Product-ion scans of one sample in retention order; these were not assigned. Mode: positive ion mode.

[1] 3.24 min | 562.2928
263.124|999;120.053|211;264.127|205;536.283|165;226.138|160;70.030|147;217.116|109;166.064|102;169.112|97;326.160|97;129.075|87;373.216|82;537.286|63;209.073|62;245.113|62;197.109|59;181.074|56;136.050|51;318.169|49;389.211|47;303.164|43

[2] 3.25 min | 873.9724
873.971|999;351.194|567;478.262|446;379.190|418;450.266|193;266.100|135;479.267|120;352.196|106;380.192|88;591.348|85;521.774|72;183.128|65;644.387|59;451.271|55;289.148|55;417.250|50;865.459|46;578.795|39;865.961|38;263.125|36;592.351|34;635.839|32;684.875|28;522.272|27;635.336|26;866.465|24;685.373|24;189.067|23;120.053|23;759.414|23;516.321|23

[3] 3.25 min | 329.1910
171.127|999;199.125|981;120.053|474;263.124|416;70.030|314;72.046|254;197.108|217;169.112|204;298.200|140;280.188|124;166.064|98;200.127|97;172.131|92;296.186|87;264.129|76;195.092|63;126.027|62;324.180|53;181.111|51;167.094|50

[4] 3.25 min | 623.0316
540.004|999;623.032|868;477.985|372;558.015|316;475.989|223;393.963|221;455.983|189;413.971|137;415.966|119;331.944|93;541.006|81;189.066|78;289.931|68;351.951|68;457.979|66;318.171|65;233.148|60;120.053|56;319.173|49;373.956|47;261.146|47;290.915|47;353.946|45

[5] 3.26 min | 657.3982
360.183|999;263.125|590;361.186|264;199.125|163;264.128|103;171.127|100;197.109|50

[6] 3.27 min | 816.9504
351.194|999;816.949|974;379.190|654;478.262|644;450.265|283;266.100|265;352.197|221;479.265|188;380.191|177;183.129|147;530.339|123;591.349|108;464.748|94;326.197|88;175.097|84;451.271|73;303.202|57;592.355|54;496.306|52;120.053|51;627.851|51;327.193|47;578.315|45;521.772|44;522.273|43

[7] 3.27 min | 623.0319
540.004|999;623.032|859;477.985|382;558.015|342;475.989|242;393.963|219;455.983|179;415.966|157;413.970|147;331.944|113;351.951|87;541.006|86;289.931|75;457.979|59;189.067|58;373.955|51;353.946|44;120.053|43;233.148|41;395.960|40

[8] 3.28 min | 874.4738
874.472|999;351.194|760;478.262|530;379.189|461;450.266|258;266.098|177;263.124|166;352.194|159;591.349|150;183.128|129;227.086|128;189.067|126;479.265|120;360.183|116;380.191|112;120.053|100;136.050|98;70.030|96;244.113|95;171.056|93;155.058|92;451.264|85;207.093|83;132.039|82;872.491|79;644.383|78;86.063|76;199.088|75;521.776|70;289.149|69;229.137|67;229.100|66;327.192|66;417.252|63;235.091|62;211.124|59

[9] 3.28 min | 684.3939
684.394|999;571.307|651;458.219|434;553.296|253;572.310|214;344.136|206;86.063|200;656.400|200;440.209|180;171.054|171;155.059|171;183.128|170;115.059|161;199.161|146;345.131|139;70.030|138;361.164|133;302.159|132;120.053|122;227.159|117;248.073|114;127.060|113;211.124|108;136.050|103;86.027|103;554.294|99;459.221|98;143.057|97;543.314|95;129.075|93;229.102|85;229.139|81;657.402|81;199.088|77;212.087|77;327.121|75

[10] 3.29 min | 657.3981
360.183|999;263.125|591;361.186|259;199.125|164;264.128|106;171.127|93;197.109|57;70.030|43;195.093|40

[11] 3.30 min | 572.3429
473.271|999;263.124|464;169.111|433;474.275|344;217.115|335;376.215|315;197.109|290;245.113|259;70.030|240;211.126|227;279.156|205;120.053|150;126.028|133;183.128|128;360.183|115;572.340|101;377.219|96;155.058|88;264.128|85;195.092|74;342.171|71;127.059|69;218.120|66;229.137|63;310.201|61;475.276|59;98.030|53;129.075|53;170.114|53;171.054|51;86.064|49;167.094|49;246.115|47;159.067|47;130.024|46;198.113|42

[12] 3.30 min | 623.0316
540.004|999;623.031|857;477.984|388;558.015|347;393.963|226;475.990|218;455.982|201;413.970|152;415.966|128;331.943|120;541.006|85;351.950|81;289.931|63;457.977|60;353.946|47;395.960|47;269.923|41

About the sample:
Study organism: Skin microbe isolates
Mass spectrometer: impact HD
Medium: TSB
Setting: human skin isolate
Material: culture extract of skin isolate
Extract: SPE HLB, 100% MeOH elution
Dataset: Human Skin Microbiome Isolates
